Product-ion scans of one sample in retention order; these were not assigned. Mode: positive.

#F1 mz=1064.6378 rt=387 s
104.1063 3; 148.0382 3;
173.0195 6; 184.0754 13;
198.0539 5; 216.0653 4;
292.3004 15; 293.2987 8;
310.3106 16; 311.3152 5;
341.3102 4; 388.7143 3;
391.2839 5; 427.0375 3;
446.2639 3; 446.3027 11;
447.3016 4; 464.2073 3;
464.3127 100; 464.3884 3;
465.3184 27; 466.3206 9;
466.4035 3; 501.2039 4;
594.3832 5; 616.3595 3;
658.1976 3; 882.4659 3

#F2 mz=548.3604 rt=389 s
104.1051 20; 124.9974 6;
166.0623 2; 184.0708 100;
185.0745 9; 258.1041 4;
365.2967 4; 411.3063 3;
530.3482 6; 531.3517 4;
548.3606 23

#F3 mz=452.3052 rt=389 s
51.9851 5; 124.0110 4;
131.0932 5; 142.0253 4;
155.0085 9; 169.0247 7;
184.0692 8; 184.0948 4;
187.0382 4; 216.1508 4;
241.9677 4; 262.8954 4;
280.2956 100; 281.2951 21;
282.2963 7; 298.3051 32;
299.3109 7; 313.1971 4;
313.2699 10; 315.1499 5;
337.2701 5; 338.2784 5;
338.3285 4; 342.2630 4;
378.2670 9; 434.2949 4;
449.2660 5; 452.3064 12

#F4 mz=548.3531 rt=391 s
104.1039 19; 105.1071 2;
124.9966 6; 166.0591 2;
184.0684 100; 185.0712 3;
207.9882 3; 258.1044 3;
365.2955 3; 463.1990 3;
530.3369 8; 531.3444 2;
548.3541 13

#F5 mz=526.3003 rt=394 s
98.9816 7; 106.0476 3;
109.0985 2; 155.0071 17;
173.0174 10; 267.2613 5;
341.2969 100; 342.2993 22;
343.3015 4; 354.2904 12;
355.2956 3; 421.2583 4

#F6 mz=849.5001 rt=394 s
112.9976 7; 169.0226 90;
170.0258 5; 187.0334 9;
239.2317 4; 313.2667 100;
314.2683 23; 315.2733 3;
407.2454 32; 408.2488 7

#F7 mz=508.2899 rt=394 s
98.9821 13; 112.9988 10;
150.9441 37; 163.1089 16;
168.9526 41; 184.0688 14;
186.9663 13; 192.9509 11;
206.9727 13; 224.9770 23;
227.1964 29; 231.1288 13;
235.1651 22; 242.9917 13;
277.1710 19; 308.2886 14;
313.2635 13; 314.2682 16;
331.2083 15; 367.2741 100;
367.3305 11; 368.2751 15;
369.2874 12; 407.1773 18;
445.2005 16; 449.1827 14;
460.1268 11; 463.1950 36

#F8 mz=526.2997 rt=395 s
98.9814 7; 106.0470 2;
155.0069 17; 173.0164 11;
267.2605 3; 341.2964 100;
342.2994 17; 343.3018 3;
354.2899 11; 355.2921 2;
421.2587 4

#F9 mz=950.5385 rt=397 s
106.0465 7; 155.0071 13;
173.0160 5; 184.0670 5;
260.0453 6; 267.2610 4;
341.2944 100; 342.2970 24;
343.2995 2; 354.2873 8;
355.2920 2; 421.2569 27;
422.2603 9; 508.2858 15;
509.2909 5; 524.3522 2;
526.2956 25; 527.2994 8

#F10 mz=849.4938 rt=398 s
112.9969 13; 169.0213 100;
170.0240 8; 184.0665 5;
187.0310 11; 239.2303 3;
313.2641 96; 314.2670 23;
315.2697 5; 341.2940 2;
407.2427 35; 408.2462 9

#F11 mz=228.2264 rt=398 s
63.9078 7; 96.9571 6;
98.9540 7; 99.9948 6;
102.9482 7; 103.0430 8;
108.0397 12; 114.0897 9;
117.1132 6; 117.9278 8;
118.9185 7; 119.0421 7;
119.9634 9; 123.0440 6;
125.9584 6; 133.9703 8;
145.9281 8; 147.1125 6;
154.0700 6; 159.0742 8;
161.0937 8; 169.1079 10;
181.0041 8; 184.0953 7;
201.0442 8; 205.0179 7;
213.0957 9; 228.2253 100

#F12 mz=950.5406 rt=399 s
106.0466 8; 155.0061 17;
173.0159 5; 184.0686 59;
185.0713 5; 186.0718 2;
242.0370 2; 260.0452 5;
261.0463 2; 267.2607 9;
341.2952 100; 342.2982 30;
343.2989 3; 354.2892 9;
355.2946 3; 421.2574 33;
422.2623 7; 423.2642 3;
508.2864 15; 509.2908 5;
524.3541 19; 525.3589 7;
526.2967 26; 526.3637 4;
527.3010 10; 527.3533 2;
528.2961 2; 947.5513 2

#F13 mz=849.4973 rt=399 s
112.9971 11; 113.1289 2;
169.0217 95; 170.0265 9;
184.0695 6; 187.0332 5;
239.2292 6; 313.2644 100;
314.2693 19; 407.2430 36;
408.2460 10

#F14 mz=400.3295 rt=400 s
85.0271 5; 105.0665 4;
117.9587 4; 126.9630 3;
133.0614 3; 135.0721 3;
144.0983 13; 151.9772 3;
159.1115 3; 175.0077 3;
182.0911 4; 227.0341 4;
239.2289 11; 240.0878 4;
283.1006 7; 295.1872 6;
296.1904 3; 321.1961 6;
331.2047 4; 332.2093 3;
337.9838 3; 339.2089 7;
340.2070 4; 341.2574 25;
342.2640 5; 343.2647 5;
369.2355 3; 400.3289 100

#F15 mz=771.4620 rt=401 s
184.0680 24; 185.0702 3;
185.1293 2; 186.0744 2;
240.8709 2; 290.2612 2;
291.2305 2; 314.1935 2;
341.2966 4; 354.1230 3;
355.2123 2; 419.1736 2;
447.2353 4; 469.2112 2;
479.3326 2; 483.2267 2;
511.3509 3; 528.2612 2;
538.5444 2; 627.5109 4;
628.5242 2; 629.5275 8;
630.5343 3; 685.3442 2;
713.3217 2; 714.3638 2;
750.4807 2; 771.4608 100

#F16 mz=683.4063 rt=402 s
140.0630 2; 150.0661 2;
157.0862 1; 166.8293 1;
184.0671 15; 185.0659 2;
200.0968 2; 214.1093 1;
226.1702 1; 273.1369 1;
291.2187 2; 310.3840 1;
319.1437 1; 404.3450 2;
405.2008 1; 415.2007 1;
419.2650 2; 425.3084 4;
477.2059 1; 525.3364 1;
598.2989 2; 612.8802 1;
621.9949 2; 646.3781 1;
647.3945 2; 663.4302 3;
681.2340 2; 683.4066 100

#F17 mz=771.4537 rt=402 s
47.0137 2; 63.9725 2;
125.0554 2; 133.0598 2;
153.0466 2; 161.1253 2;
177.1591 2; 184.0669 25;
209.0978 3; 248.2039 4;
269.2156 2; 275.9727 2;
341.2922 7; 341.3448 2;
342.2957 2; 504.2850 2;
509.3446 2; 511.3436 7;
512.3505 4; 550.1443 2;
627.5032 3; 628.4979 3;
629.5287 6; 630.5339 4;
631.5256 2; 713.3281 2;
767.4915 2; 771.4565 100

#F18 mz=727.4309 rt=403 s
125.0000 1; 133.0883 1;
140.0650 2; 184.0664 6;
184.1694 1; 187.1378 1;
248.2004 1; 291.2255 1;
313.2044 1; 331.1612 2;
338.1244 1; 339.2769 1;
341.2885 2; 362.2579 1;
373.1972 1; 390.2556 1;
391.2600 1; 405.2103 2;
419.1673 2; 432.1048 1;
540.3141 1; 640.3245 1;
641.3171 1; 682.7739 1;
685.0087 2; 697.3782 1;
725.4778 1; 727.4310 100

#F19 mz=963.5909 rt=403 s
216.0533 5; 310.2957 4;
341.2896 68; 342.2929 14;
343.2950 3; 421.2516 8;
422.2547 2; 464.2911 24;
465.2932 6; 482.3013 100;
483.3040 23; 484.3076 5

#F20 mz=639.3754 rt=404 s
111.0430 1; 124.9895 1;
173.0828 1; 184.0649 13;
185.0701 1; 186.0633 1;
197.0679 1; 228.9696 1;
235.1206 1; 263.1002 1;
271.1405 2; 341.2942 1;
347.1424 1; 455.7356 1;
459.2885 1; 463.3143 1;
464.3043 1; 477.2039 2;
489.7118 1; 504.3179 2;
553.2635 1; 554.2742 1;
573.7156 1; 577.4861 1;
583.2833 2; 636.3589 1;
637.3600 2; 639.3757 100

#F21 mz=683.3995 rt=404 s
124.9951 1; 133.0771 1;
159.0582 1; 184.0659 13;
185.0657 1; 209.1704 1;
226.1705 1; 247.1965 1;
249.1962 2; 271.1417 1;
279.1423 1; 325.1195 1;
331.1536 1; 341.2854 2;
387.3042 1; 396.3588 1;
425.3049 1; 437.1023 1;
443.7809 1; 452.2204 1;
487.8880 1; 538.3421 1;
597.3011 2; 598.2972 1;
609.7287 1; 653.1878 1;
672.5679 1; 683.3993 100

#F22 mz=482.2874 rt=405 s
98.9756 3; 109.0920 2;
154.9975 7; 173.0067 3;
216.0446 3; 267.2459 3;
285.2544 3; 310.2844 27;
311.2871 6; 341.2781 100;
342.2797 36; 343.2814 4

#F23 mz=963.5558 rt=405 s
216.0452 5; 310.2833 6;
341.2770 100; 342.2794 20;
343.2801 3; 421.2342 8;
422.2363 2; 464.2727 29;
465.2757 8; 482.2837 88;
483.2852 28; 484.2876 4

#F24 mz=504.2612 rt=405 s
120.9566 7; 136.9193 4;
145.9866 3; 163.9951 3;
176.9783 6; 192.9416 5;
194.9866 19; 210.9507 4;
228.9596 5; 252.8964 3;
290.9099 6; 308.9180 7;
341.2746 45; 342.2783 9;
343.2799 3; 364.9398 5;
381.2651 8; 421.1572 3;
443.2136 18; 444.2197 4;
459.1767 3; 461.2237 100;
462.2248 20; 463.2288 5;
477.1863 10; 478.1893 4;
495.1934 4; 504.2605 9

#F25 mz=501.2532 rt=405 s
120.9556 6; 136.9193 13;
154.9287 4; 163.9944 4;
192.9406 7; 194.9868 13;
210.9490 6; 228.9595 5;
234.8923 3; 252.8951 6;
270.9059 3; 290.9073 13;
308.9168 16; 326.9254 5;
341.2755 51; 342.2789 7;
346.9302 5; 364.9390 9;
381.2648 11; 421.1620 4;
443.2141 16; 459.1792 11;
461.2232 100; 462.2273 10;
477.1849 28; 478.1904 3;
495.1927 10; 496.1958 3

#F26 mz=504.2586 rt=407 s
120.9547 6; 136.9191 5;
145.9846 4; 176.9748 3;
192.9388 3; 194.9852 11;
234.8892 2; 252.8940 3;
290.9100 5; 308.9163 6;
341.2741 39; 342.2768 8;
343.2781 3; 364.9373 2;
381.2624 5; 443.2102 15;
444.2142 3; 459.1714 2;
460.1779 2; 461.2197 100;
462.2232 16; 463.2270 4;
477.1850 12; 478.1864 5;
495.1926 4; 504.2566 8

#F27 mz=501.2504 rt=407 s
109.0905 4; 120.9540 8;
136.9192 9; 154.9284 6;
192.9404 5; 194.9857 9;
210.9514 5; 228.9561 9;
234.8858 5; 252.8950 4;
270.9043 4; 290.9077 16;
308.9170 13; 326.9257 6;
341.2735 46; 342.2771 5;
346.9267 6; 364.9366 10;
381.2611 4; 421.1647 3;
443.2106 14; 459.1747 16;
461.2206 100; 462.2235 9;
477.1842 21; 478.1881 6;
495.1926 8; 496.1931 5

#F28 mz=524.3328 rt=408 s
104.1000 20; 124.9913 7;
166.0511 2; 184.0617 100;
185.0637 6; 258.0914 3;
341.2797 5; 506.3220 5;
524.3330 22

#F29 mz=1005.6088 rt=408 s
104.0993 9; 184.0607 16;
506.3213 5; 524.3323 100;
525.3353 27; 526.3377 5

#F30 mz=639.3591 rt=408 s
104.1006 1; 124.9904 2;
133.0765 1; 174.1074 1;
181.0736 1; 184.0604 25;
185.0639 3; 186.0677 2;
197.0667 1; 200.0848 1;
287.1295 1; 328.2688 1;
341.2861 1; 345.6718 1;
375.1673 1; 380.1348 1;
399.2224 1; 399.7339 1;
400.1085 1; 435.1852 1;
459.2658 1; 477.1882 1;
524.3292 4; 525.3396 1;
631.2394 1; 636.3485 1;
637.2352 1; 639.3582 100

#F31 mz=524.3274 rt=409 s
104.0984 42; 105.1008 3;
124.9891 20; 166.0480 6;
184.0599 100; 185.0605 13;
186.0612 2; 258.0868 8;
341.2743 11; 342.2765 2;
506.3131 13; 507.3156 3;
524.3239 31

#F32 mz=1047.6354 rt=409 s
104.0978 13; 184.0578 25;
506.3129 5; 524.3240 100;
525.3256 31; 526.3270 5;
1047.6345 12

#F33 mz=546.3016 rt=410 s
104.0975 26; 133.0733 2;
146.9688 19; 247.1828 3;
341.2744 18; 342.2760 4;
443.2120 3; 487.2343 100;
488.2364 26; 489.2374 5;
506.3114 2; 546.3013 17

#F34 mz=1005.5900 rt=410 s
104.0974 11; 184.0569 18;
506.3114 6; 524.3217 100;
525.3248 27; 526.3266 6

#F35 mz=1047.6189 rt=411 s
104.0961 12; 184.0547 23;
506.3041 5; 524.3152 100;
525.3168 27; 526.3186 4;
1047.6172 10

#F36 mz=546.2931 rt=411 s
104.0956 39; 105.0984 3;
121.0519 2; 133.0709 3;
146.9659 26; 165.0747 3;
177.0917 2; 184.0519 4;
247.1784 9; 291.2001 6;
341.2677 22; 342.2703 5;
403.1880 3; 443.2041 3;
487.2257 100; 488.2282 26;
489.2342 4; 506.3051 4;
546.2919 19

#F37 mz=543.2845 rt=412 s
104.0952 37; 121.0521 7;
124.9876 5; 133.0724 5;
146.9662 20; 147.0645 4;
165.0746 6; 184.0529 9;
209.0961 3; 216.9518 3;
240.0715 5; 247.1783 22;
254.9637 3; 260.8906 3;
273.1864 3; 291.2011 11;
304.9185 3; 316.9171 3;
341.2684 19; 342.2709 6;
403.1902 4; 443.2011 4;
477.1759 4; 487.2260 100;
488.2271 13; 506.2326 3;
506.3054 9; 543.2869 3

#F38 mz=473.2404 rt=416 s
95.0794 3; 107.0796 2;
121.0953 3; 123.1085 2;
134.9758 29; 135.0736 3;
149.1264 2; 150.9396 3;
176.9847 4; 184.0596 2;
186.9634 3; 190.9986 2;
209.0088 12; 230.0243 2;
261.0464 2; 339.2726 40;
340.2741 12; 340.3173 2;
361.2552 3; 379.2643 11;
380.2651 5; 423.1225 2;
434.1760 2; 441.2212 5;
442.2145 3; 455.2281 5;
456.2271 2; 473.2398 100

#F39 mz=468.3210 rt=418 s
98.9782 13; 109.0951 11;
112.9938 49; 124.0092 8;
135.1100 6; 149.1247 8;
150.9389 8; 168.9462 11;
169.0185 100; 170.0198 7;
172.9412 8; 173.0149 8;
177.1623 6; 181.1486 8;
187.0281 8; 247.2322 9;
294.3028 22; 295.3031 30;
312.3078 13; 339.2047 7;
339.2740 95; 340.2776 10;
391.0974 9; 392.2776 7;
410.9864 8; 414.7137 7;
465.2849 19; 466.2883 12

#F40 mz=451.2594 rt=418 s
94.9849 2; 95.0812 3;
107.0809 3; 109.0966 3;
112.9946 64; 121.0946 6;
135.1105 6; 149.1250 6;
169.0187 100; 170.0217 4;
187.0283 10; 247.2290 3;
265.2398 7; 339.2733 95;
340.2755 22; 341.2798 3

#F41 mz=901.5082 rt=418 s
112.9949 7; 169.0187 100;
170.0224 2; 184.0648 3;
187.0275 6; 247.2360 2;
265.2409 6; 339.2725 70;
340.2765 16; 341.2779 4;
433.2499 26; 434.2539 7

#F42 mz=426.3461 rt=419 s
72.9011 5; 93.0841 6;
112.9959 8; 119.0878 5;
129.0841 5; 135.1131 6;
144.0972 16; 157.0477 10;
169.0210 15; 183.0344 4;
184.0644 7; 192.9540 5;
247.2365 7; 264.0217 6;
269.1686 8; 271.1456 5;
280.2480 5; 282.1446 5;
297.2016 7; 313.2667 16;
314.2768 6; 324.3153 30;
339.2101 5; 343.1844 6;
361.1960 7; 367.2743 23;
421.2246 5; 426.3442 100

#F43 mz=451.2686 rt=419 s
107.0825 2; 109.0986 4;
112.9971 59; 121.0987 5;
135.1133 7; 149.1291 4;
169.0222 99; 170.0256 5;
171.0262 2; 187.0319 10;
247.2355 2; 265.2460 7;
339.2805 100; 340.2831 22;
341.2858 3

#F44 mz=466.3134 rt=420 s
95.0821 2; 112.9956 3;
142.0215 2; 155.0056 10;
169.0220 6; 294.3066 100;
295.3094 23; 296.3097 7;
312.3163 32; 313.3188 7;
339.2792 10; 392.2785 6;
448.3020 7; 449.3071 2;
463.2853 6; 464.2898 8;
466.3121 15

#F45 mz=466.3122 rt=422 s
155.0049 6; 294.3051 100;
295.3079 21; 312.3144 25;
313.3168 6; 392.2767 7;
448.3006 6; 466.3105 10

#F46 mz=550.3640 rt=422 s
104.1030 25; 124.9956 7;
184.0670 100; 185.0680 7;
258.0994 4; 367.3055 4;
532.3508 7; 550.3627 21

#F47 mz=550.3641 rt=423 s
104.1030 21; 124.9958 5;
184.0669 100; 185.0702 7;
258.1003 3; 367.3058 3;
532.3535 5; 550.3638 20

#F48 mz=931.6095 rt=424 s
184.0673 2; 294.3042 22;
295.3061 5; 312.3143 13;
313.3138 5; 392.2759 5;
423.2657 3; 448.2994 14;
449.3010 4; 466.3097 100;
467.3127 25; 468.3196 4

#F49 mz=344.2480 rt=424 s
95.0823 9; 96.0772 6;
101.0409 7; 109.0989 14;
110.0999 6; 111.1096 6;
115.0517 17; 116.0487 23;
117.0530 6; 152.9575 7;
159.1120 6; 163.1013 6;
179.1686 7; 180.0939 6;
207.9173 7; 234.9058 7;
240.2579 100; 241.2596 18;
252.2527 8; 255.1987 10;
276.9202 6; 283.2531 99;
284.2591 17; 285.2513 7;
298.2413 44; 299.2452 18;
300.2476 9; 344.2443 49

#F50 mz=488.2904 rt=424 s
120.9613 16; 136.9252 8;
140.9197 5; 145.9890 6;
154.9397 5; 176.9855 59;
179.9650 5; 192.9498 11;
194.9962 12; 198.0414 5;
222.1484 5; 228.9692 5;
290.9241 6; 294.3051 9;
295.3056 7; 308.9297 6;
312.3146 6; 336.0793 5;
339.1472 5; 346.9484 7;
364.9573 9; 365.2911 17;
427.2365 15; 428.2414 8;
445.2504 100; 446.2533 28;
447.2648 8; 488.2927 9

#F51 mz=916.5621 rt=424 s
155.0058 7; 184.0648 10;
294.3034 25; 295.3059 5;
312.3122 19; 392.2739 6;
393.2760 3; 423.2687 6;
448.2994 16; 449.3054 5;
466.3096 100; 466.3825 4;
467.3108 22; 467.3784 3;
468.3142 6; 550.3682 2;
611.3829 2; 914.5178 2

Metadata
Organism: Homo sapiens
Acquired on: maXis
Method: organic extract, maXis
Material: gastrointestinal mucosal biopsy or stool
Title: Human dataset
Keywords: Human, Gastrointestinal tract
Repository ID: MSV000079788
